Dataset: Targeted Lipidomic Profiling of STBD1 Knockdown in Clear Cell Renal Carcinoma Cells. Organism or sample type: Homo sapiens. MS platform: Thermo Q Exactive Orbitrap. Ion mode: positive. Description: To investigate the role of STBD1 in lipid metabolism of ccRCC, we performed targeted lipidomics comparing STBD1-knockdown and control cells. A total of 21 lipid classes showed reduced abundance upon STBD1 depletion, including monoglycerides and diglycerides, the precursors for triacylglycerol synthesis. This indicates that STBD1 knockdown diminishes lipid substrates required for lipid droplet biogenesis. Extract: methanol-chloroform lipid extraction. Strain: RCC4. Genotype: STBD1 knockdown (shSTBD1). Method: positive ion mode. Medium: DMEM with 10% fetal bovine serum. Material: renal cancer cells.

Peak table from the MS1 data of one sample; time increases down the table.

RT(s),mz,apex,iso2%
98,468.3898,1.7e5,-
98,454.3739,1.5e5,-
98,515.3838,5.9e4,-
98,454.2322,4.5e4,-
98,310.3104,3.6e4,-
99,440.3710,6.8e5,4
99,702.5362,3.1e5,12
99,670.4676,1.9e5,-
99,386.3990,1.9e5,-
99,458.3474,1.0e5,-
99,410.3478,9.7e4,-
99,318.3153,9.3e4,-
99,412.3185,7.9e4,-
99,363.3098,7.3e4,-
99,407.3338,6.4e4,-
99,820.5988,5.7e4,-
99,504.3080,5.4e4,-
99,393.3205,4.1e4,-
99,279.2793,3.0e4,-
99,619.4440,2.5e4,-
101,614.4838,5.9e5,9
101,658.5100,4.4e5,10
101,374.3432,1.3e5,-
101,732.5464,1.2e5,-
101,688.5204,1.0e5,-
101,776.5723,7.7e4,-
101,645.4983,7.4e4,-
101,452.3945,6.5e4,-
101,380.3368,4.2e4,-
101,349.2940,4.1e4,-
101,298.2458,4.0e4,-
101,684.2032,3.0e4,-
101,715.4979,2.8e4,-
101,425.3662,2.8e4,-
103,330.3569,2.9e5,-
103,284.3311,1.1e5,-
103,330.3100,8.9e4,-
103,454.2775,7.9e4,-
103,692.4496,7.3e4,-
103,294.9516,6.2e4,-
103,510.4132,5.4e4,-
103,652.4179,5.3e4,-
103,329.3384,5.1e4,-
103,264.1957,2.9e4,-
103,281.2474,2.8e4,-
103,532.4575,2.7e4,-
103,486.8679,2.7e4,-
104,570.4577,5.8e5,8
104,466.3869,3.7e5,-
104,488.4309,2.0e5,-
104,330.3200,1.8e5,-
104,600.4683,1.7e5,-
104,485.2898,1.2e5,-
104,523.2462,8.8e4,-
104,507.2716,8.4e4,-
104,343.3317,7.9e4,-
104,364.8535,7.1e4,-
104,530.3483,5.7e4,-
104,330.3042,5.3e4,-
104,350.3051,3.0e4,-
104,298.3101,3.0e4,-
104,291.1939,2.8e4,-
106,526.4314,6.1e5,8
106,422.3603,6.1e5,-
106,378.3342,2.1e5,-
106,644.4946,1.3e5,-
106,300.3258,6.6e4,-
106,473.4680,6.3e4,-
106,372.2882,5.2e4,-
106,228.1048,3.2e4,-
106,263.2367,3.0e4,-
107,556.4423,1.9e5,-
107,314.3415,9.2e4,-
107,482.8575,7.6e4,-
107,293.2947,7.1e4,-
107,206.1902,3.3e4,-
107,233.1535,2.6e4,-
109,482.4052,6.1e5,5
109,590.3489,5.9e5,10
109,553.2562,3.6e5,-
109,518.3221,3.3e5,-
109,263.1275,2.4e5,-
109,307.1175,1.5e5,-
109,339.2894,1.0e5,-
109,590.3295,9.4e4,-
109,574.3164,3.8e4,-
109,242.2110,3.3e4,-
110,604.3634,6.9e5,10
110,397.2009,6.1e5,-
110,316.3089,4.1e5,-
110,438.3789,3.5e5,-
110,544.3373,3.1e5,-
110,569.2302,2.5e5,-
110,867.5979,2.0e5,-
110,529.3667,1.5e5,-
110,687.3557,1.1e5,-
110,566.3487,1.0e5,-
110,550.3508,9.8e4,-
110,631.6109,8.6e4,-
110,356.9074,7.7e4,-
110,326.3051,6.6e4,-
110,356.3161,5.9e4,-
110,749.3266,5.5e4,-
110,755.3429,5.4e4,-
110,560.3112,5.3e4,-
110,293.2109,5.1e4,-
110,628.4990,5.1e4,-
110,241.1796,4.9e4,-
110,465.3784,4.7e4,-
110,671.3374,4.3e4,-
110,239.1638,4.1e4,-
110,672.5260,4.1e4,-
112,550.3751,5.0e5,-
112,575.3118,4.3e5,8
112,1079.7736,4.2e5,-
112,480.3086,3.8e5,-
112,270.3153,3.7e5,-
112,411.1800,2.9e5,-
112,562.3167,2.8e5,-
112,619.3667,2.3e5,-
112,454.2929,1.5e5,-
112,613.3520,1.1e5,-
112,228.1957,1.0e5,-
112,635.3356,8.0e4,-
112,421.3523,7.7e4,-
112,402.3580,6.8e4,-
112,414.3691,5.9e4,-
112,339.3453,5.8e4,-
112,270.2788,5.2e4,-
112,319.2995,5.2e4,-
112,311.2214,4.7e4,-
112,692.2876,4.7e4,-
112,265.2160,4.5e4,-
112,299.2215,4.2e4,-
112,215.1277,3.5e4,-
112,446.2693,3.3e4,-
112,243.1226,3.3e4,-
113,392.3132,5.0e5,-
113,589.3275,4.7e5,-
113,336.3258,3.8e5,-
113,312.3259,3.7e5,-
113,242.2839,3.6e5,-
113,256.2996,3.6e5,-
113,426.3575,3.2e5,-
113,468.3898,2.1e5,-
113,408.2874,1.6e5,-
113,511.3879,1.5e5,-
113,424.3631,1.3e5,-
113,392.2934,1.2e5,-
113,609.3396,1.2e5,-
113,527.3873,8.1e4,-
113,415.3892,7.9e4,-
113,551.5123,6.4e4,-
113,583.3244,5.8e4,-
113,352.3080,5.6e4,-
113,342.3365,5.2e4,-
113,584.4733,5.0e4,-
113,398.3740,4.7e4,-
113,508.7070,4.7e4,-
113,747.5661,4.5e4,-
113,341.2678,4.5e4,-
113,636.4788,3.8e4,-
113,443.3344,3.8e4,-
113,324.3258,3.5e4,-
113,395.4024,3.5e4,-
113,399.3082,3.3e4,-
113,309.2058,2.9e4,-
115,636.4236,2.5e5,-
115,676.3131,1.7e5,-
115,480.4638,1.4e5,-
115,348.2871,8.4e4,-
115,388.3782,6.6e4,-
115,469.3419,6.5e4,-
115,658.4055,6.0e4,-
115,341.3049,5.5e4,-
115,388.3420,4.8e4,-
115,308.2947,4.7e4,-
115,340.3574,4.5e4,-
115,354.4093,3.7e4,-
116,486.3462,2.0e5,-
116,344.3159,1.6e5,-
116,531.3158,1.5e5,-
116,508.3039,1.5e5,-
116,394.3527,1.3e5,-
116,695.3586,1.3e5,-
116,1296.5887,7.3e4,-
116,396.3583,7.0e4,-
116,599.3038,5.8e4,-
116,502.4457,3.7e4,-
116,665.5007,3.6e4,-
116,533.4897,3.1e4,-
118,675.2615,6.9e5,12
118,681.3431,6.4e5,-
118,668.3478,5.5e5,-
118,696.3799,5.2e5,-
118,700.3141,2.8e5,8
118,509.3345,2.1e5,-
118,372.3472,1.6e5,-
118,710.3947,1.6e5,-
118,370.3316,8.2e4,-
118,640.3148,7.8e4,-
118,333.2997,7.6e4,-
118,296.3312,7.0e4,-
118,680.3479,6.2e4,-
118,335.2945,5.8e4,-
118,727.2745,4.8e4,-
118,487.4341,4.3e4,-
118,262.1786,4.1e4,-
118,380.3371,3.8e4,-
118,667.2930,2.6e4,-
120,344.3523,1.4e5,-
120,390.2766,1.2e5,-
120,418.3680,6.6e4,-
120,363.3105,5.6e4,-
120,581.2426,4.8e4,-
120,453.4416,3.9e4,-
120,659.5132,3.5e4,-
120,439.4262,3.2e4,-
120,805.0934,2.9e4,-
120,542.2681,2.6e4,-
120,208.1333,2.4e4,-
121,724.4104,5.9e5,11
121,480.3452,1.6e5,-
121,502.3745,1.4e5,-
123,348.3262,2.5e5,-
123,697.3616,1.6e5,-
123,692.4165,1.3e5,13
123,353.3526,7.2e4,-
123,675.3894,5.6e4,-
123,310.3103,5.1e4,-
123,776.3666,3.4e4,-
123,521.3851,3.3e4,-
125,328.3211,5.2e5,-
125,510.3562,9.1e4,-
125,499.3725,5.1e4,-
125,286.2742,2.6e4,-
126,482.3611,4.8e5,5
126,429.4418,5.3e4,-
126,368.3889,4.8e4,-
126,404.3161,4.0e4,-
126,477.3592,3.7e4,-
126,506.3617,3.3e4,-
126,504.3423,3.1e4,-
126,469.2929,2.8e4,-
128,438.2984,6.1e5,-
128,327.3736,1.4e5,-
128,460.2820,2.9e4,-
128,666.4346,2.7e4,-
130,695.3930,3.1e4,-
131,284.2950,3.2e5,-
131,553.2570,6.6e4,-
131,385.2932,4.1e4,-
131,556.3986,3.5e4,-
131,536.3719,2.7e4,-
133,464.3144,1.6e5,-
133,508.3772,1.5e5,-
133,440.3147,1.0e5,-
133,490.4473,5.5e4,-
133,569.2312,4.2e4,-
133,270.3157,4.0e4,-
133,892.6573,3.0e4,-
133,740.3161,2.5e4,-
135,694.5218,5.6e4,-
136,446.4209,4.1e5,5
136,351.3234,1.4e5,-
136,468.4033,1.2e5,-
138,724.0442,7.7e4,-
138,804.6058,7.2e4,-
138,355.2834,6.4e4,-
138,848.6318,6.1e4,-
138,650.4402,5.9e4,-
138,411.1714,2.7e4,-
140,424.3763,3.9e5,4
140,453.2292,2.8e5,-
140,323.3422,2.3e5,-
140,534.4523,2.0e5,10
140,447.2483,1.8e5,-
140,439.2136,1.7e5,-
140,407.2559,1.4e5,-
140,299.2582,1.2e5,-
140,352.1084,1.1e5,-
140,501.4995,5.7e4,-
140,466.3306,4.0e4,-
140,463.2227,3.9e4,-
140,378.3345,3.5e4,-
140,745.5561,2.9e4,-
140,767.5690,2.7e4,-
140,526.3882,2.6e4,-
140,268.2272,2.5e4,-
141,370.4045,2.0e5,-
141,380.3500,1.4e5,-
141,716.5526,9.8e4,-
141,760.5791,8.2e4,-
141,358.3913,6.0e4,-
141,676.4554,4.8e4,-
141,338.0927,4.7e4,-
141,537.3339,4.3e4,-
141,358.3867,4.0e4,-
141,699.5028,3.1e4,-
143,300.2898,1.0e5,-
143,312.3625,9.7e4,-
143,698.4999,4.0e4,-
143,425.1979,3.9e4,-
143,306.2042,3.6e4,-
143,307.3107,2.7e4,-
143,619.7926,2.6e4,-
143,818.6020,2.5e4,-
144,341.3528,1.8e5,-
144,672.5263,9.5e4,-
146,371.3633,4.3e4,-
148,490.4598,2.0e5,-
148,313.3578,1.5e5,-
148,628.5001,1.0e5,-
148,723.5426,8.7e4,-
148,663.8185,2.6e4,-
149,355.3685,7.0e5,3
149,408.2934,4.1e5,3
149,430.2756,1.4e5,7
149,395.4362,4.0e4,-
149,796.5900,3.2e4,-
149,649.4773,2.9e4,-
149,869.6374,2.6e4,-
151,326.3055,1.2e5,-
151,584.4740,8.8e4,-
151,321.3266,6.1e4,-
151,470.2156,4.8e4,-
151,427.3036,4.3e4,-
151,371.1015,4.0e4,-
151,774.5758,3.6e4,-
151,245.7333,3.4e4,-
151,452.3139,2.6e4,-
151,614.3423,2.4e4,-
153,314.3418,4.0e5,-
153,546.3540,1.3e5,-
153,428.3737,1.2e5,-
153,212.2010,4.1e4,-
154,354.3369,5.0e5,-
154,336.3262,3.2e5,-
154,346.3470,1.7e5,-
154,392.2928,1.5e5,-
154,752.5638,1.1e5,-
154,399.3949,7.0e4,-
154,395.3639,5.4e4,-
154,319.2995,4.2e4,-
154,579.5447,3.0e4,-
154,634.4685,2.5e4,-
154,590.7762,2.4e4,-
156,557.5625,1.1e5,-
156,550.3877,9.4e4,-
156,398.3744,8.1e4,-
156,540.4479,7.9e4,-
156,563.3499,3.6e4,-
156,506.3803,3.0e4,-
156,484.3671,2.9e4,-
158,430.3900,3.2e4,-
158,683.1659,2.9e4,-
159,482.3249,3.4e5,4
159,374.3632,1.7e5,-
159,369.3843,1.6e5,-
159,298.3471,9.6e4,-
159,753.0653,9.1e4,-
159,496.4216,7.2e4,-
159,504.3067,4.1e4,-
159,399.3085,3.9e4,-
159,825.6110,3.2e4,-
159,526.2891,3.0e4,-
161,478.4392,7.0e4,-
161,862.6478,3.1e4,-
161,668.4904,2.8e4,-
161,906.6718,2.5e4,-
163,284.3313,1.2e5,-
163,408.3952,7.4e4,-
163,653.8151,2.8e4,-
163,605.1171,2.7e4,-
163,898.6582,2.4e4,-
164,818.6216,4.3e4,-
164,413.4104,3.7e4,-
164,803.5978,3.3e4,-
164,876.6448,3.0e4,-
166,372.3475,7.2e4,-
168,353.2664,1.5e5,-
168,724.5897,5.6e4,-
168,712.5153,3.3e4,-
168,660.4049,2.7e4,-
169,691.5302,2.9e5,9
169,713.5122,1.3e5,-
169,415.2358,8.3e4,-
169,690.5334,7.3e4,-
169,774.5949,5.9e4,-
169,686.5747,5.3e4,-
169,717.5478,5.2e4,-
169,713.5840,3.9e4,-
169,323.3422,3.9e4,-
169,520.1715,3.5e4,-
169,877.1468,3.2e4,-
169,589.3656,3.1e4,-
169,729.4866,2.9e4,-
171,530.4059,1.4e5,-
171,487.4475,8.2e4,-
171,256.2271,5.1e4,-
